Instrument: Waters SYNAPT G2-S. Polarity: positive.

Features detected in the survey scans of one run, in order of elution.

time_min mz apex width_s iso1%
2.90 217.159 7.0e3 34 -
2.90 109.065 7.0e3 33 -
2.96 465.230 1.8e4 20 -
2.96 653.334 1.6e4 20 -
2.96 167.071 1.5e4 25 -
2.96 460.275 1.1e4 16 25
2.96 305.186 1.1e4 12 -
3.02 344.207 6.9e4 16 17
3.02 272.186 6.2e4 16 -
3.10 549.251 6.2e4 17 -
3.10 544.296 2.5e4 17 -
3.10 361.146 1.0e4 50 -
3.10 279.132 9.9e3 29 -
3.10 316.212 7.0e3 53 -
3.16 273.167 2.5e4 32 15
3.16 399.126 7.6e3 22 -
3.16 211.131 7.4e3 17 -
3.16 239.089 7.2e3 25 -
3.24 509.257 3.5e4 13 -
3.30 191.071 5.3e4 20 -
3.30 288.084 9.8e3 29 -
3.30 229.141 9.2e3 44 12
3.30 449.178 7.5e3 20 -
3.38 272.186 4.1e4 20 -
3.38 463.157 2.2e4 16 -
3.38 247.133 9.9e3 16 -
3.38 330.228 8.5e3 24 21
3.38 120.081 7.2e3 29 -
3.44 593.277 1.1e5 17 -
3.44 345.152 7.7e4 20 13
3.44 588.322 4.8e4 12 25
3.44 284.186 4.0e4 17 -
3.44 405.173 1.1e4 41 -
3.44 188.071 7.2e3 20 -
3.58 135.045 1.4e4 24 -
3.58 489.194 1.1e4 32 28
3.58 385.146 1.0e4 37 -
3.58 639.283 7.3e3 20 26
3.64 449.199 1.4e4 29 -
3.64 181.086 1.1e4 17 -
3.64 221.079 9.8e3 17 -
3.64 462.233 9.4e3 22 18
3.64 225.110 6.7e3 17 -
3.72 444.244 1.1e4 29 23
3.72 479.246 9.1e3 25 40
3.72 425.143 7.1e3 17 -
3.78 632.348 1.9e4 12 -
3.78 302.196 1.4e4 17 -
3.78 115.055 1.0e4 20 -
3.78 305.186 9.6e3 17 18
3.86 637.303 3.0e4 12 30
3.86 130.066 7.8e3 20 -
3.92 483.146 2.3e4 20 21
3.92 267.122 1.4e4 17 16
3.92 393.209 7.3e3 12 -
3.92 207.101 6.6e3 17 -
3.98 131.050 1.0e5 24 -
3.98 383.131 6.6e4 15 15
3.98 241.069 1.1e4 20 -
3.98 185.116 7.3e3 69 -
3.98 118.066 7.1e3 15 -
4.06 233.117 1.3e4 17 -
4.06 501.259 9.4e3 24 40
4.06 425.144 8.3e3 17 -
4.06 251.127 7.6e3 17 -
4.12 533.220 2.4e4 20 23
4.12 528.264 9.3e3 17 -
4.26 681.330 5.8e4 17 31
4.26 676.374 3.3e4 17 -
4.40 493.225 1.7e4 17 -
4.40 488.270 1.6e4 17 -
4.40 523.271 1.1e4 17 41
4.45 130.066 5.0e4 12 -
4.53 293.146 5.6e5 17 -
4.53 271.165 3.1e5 13 -
4.53 130.050 5.5e4 17 -
4.53 147.077 3.0e4 17 -
4.53 129.066 2.8e4 17 -
4.53 125.097 2.0e4 17 -
4.53 303.196 1.9e4 25 -
4.53 257.190 1.8e4 12 -
4.53 285.185 1.4e4 17 -
4.53 253.154 9.6e3 20 -
4.53 295.151 9.3e3 13 -
4.59 369.152 1.6e6 13 15
4.59 311.149 2.5e5 13 14
4.59 135.117 6.2e4 13 -
4.59 265.144 5.5e4 13 -
4.59 385.125 5.4e4 17 -
4.59 153.128 4.8e4 13 -
4.59 347.170 4.3e4 13 -
4.59 107.086 3.5e4 13 -
4.59 193.062 2.6e4 17 -
4.59 247.133 2.5e4 13 -
4.59 275.128 2.0e4 17 -
4.59 193.121 1.9e4 17 -
4.59 329.159 1.9e4 13 -
4.59 184.057 1.7e4 8 -
4.59 118.066 8.5e3 17 -
4.59 257.118 8.1e3 17 -
